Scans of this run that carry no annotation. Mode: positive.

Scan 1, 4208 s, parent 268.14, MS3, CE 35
212.0728 | 100
252.1701 | 7

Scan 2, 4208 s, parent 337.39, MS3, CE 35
117.1601 | 4
133.3451 | 4
159.4179 | 4
167.2048 | 9
189.0634 | 5
203.0634 | 5
207.2421 | 5
211.1960 | 5
239.1645 | 6
241.2879 | 7
243.4249 | 16
295.4069 | 5
301.3251 | 12
309.4180 | 13
319.3726 | 100

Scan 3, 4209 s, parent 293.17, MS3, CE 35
148.9866 | 5
161.1030 | 7
164.8283 | 4
179.1284 | 5
185.5086 | 5
191.1607 | 12
197.0948 | 5
199.1186 | 5
221.2277 | 6
223.5446 | 4
235.1858 | 22
239.1689 | 13
249.2913 | 5
275.2019 | 100

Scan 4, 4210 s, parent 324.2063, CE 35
268.2243 | 100

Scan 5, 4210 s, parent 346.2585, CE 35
108.9500 | 9
122.8557 | 17
167.9775 | 9
169.0358 | 11
183.1161 | 22
184.0660 | 13
193.1677 | 17
211.1761 | 12
217.1681 | 26
221.1377 | 14
221.9803 | 6
222.9474 | 8
255.2215 | 14
265.1600 | 9
268.1410 | 14
275.2498 | 55
279.2165 | 43
293.1498 | 14
297.1393 | 16
302.0548 | 16
304.9492 | 8
309.0726 | 7
310.3372 | 29
311.1533 | 20
327.2393 | 13
328.2646 | 100
329.1147 | 44
337.9538 | 19

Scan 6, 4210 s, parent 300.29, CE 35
282.3133 | 100
283.2283 | 4

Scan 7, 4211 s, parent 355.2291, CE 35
313.8199 | 35
319.1390 | 5
331.7065 | 5
337.3029 | 100

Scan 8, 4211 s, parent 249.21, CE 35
100.9530 | 7
114.9045 | 24
116.8588 | 9
172.9023 | 100
174.9833 | 5
231.1749 | 14

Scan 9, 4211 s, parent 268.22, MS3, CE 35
212.1144 | 100
252.2245 | 9

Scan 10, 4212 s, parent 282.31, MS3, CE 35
149.0188 | 8
211.2915 | 13
252.3372 | 73
264.2517 | 100
265.3506 | 14

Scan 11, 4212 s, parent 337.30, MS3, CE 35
111.0274 | 9
115.0262 | 8
156.8378 | 13
170.9283 | 5
181.0601 | 11
197.1198 | 5
203.2836 | 13
215.2197 | 6
225.2066 | 4
227.1530 | 8
239.2745 | 7
241.3575 | 6
243.3123 | 25
260.5279 | 4
265.2117 | 11
295.0637 | 18
309.4003 | 12
319.1938 | 100

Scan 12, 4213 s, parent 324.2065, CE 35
268.2422 | 100

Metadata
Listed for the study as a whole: food metagenome, blank sample
MS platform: LTQ-FT (Thermo Fisher Scientific)
This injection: organism: food metagenome; food: Yogurt
Data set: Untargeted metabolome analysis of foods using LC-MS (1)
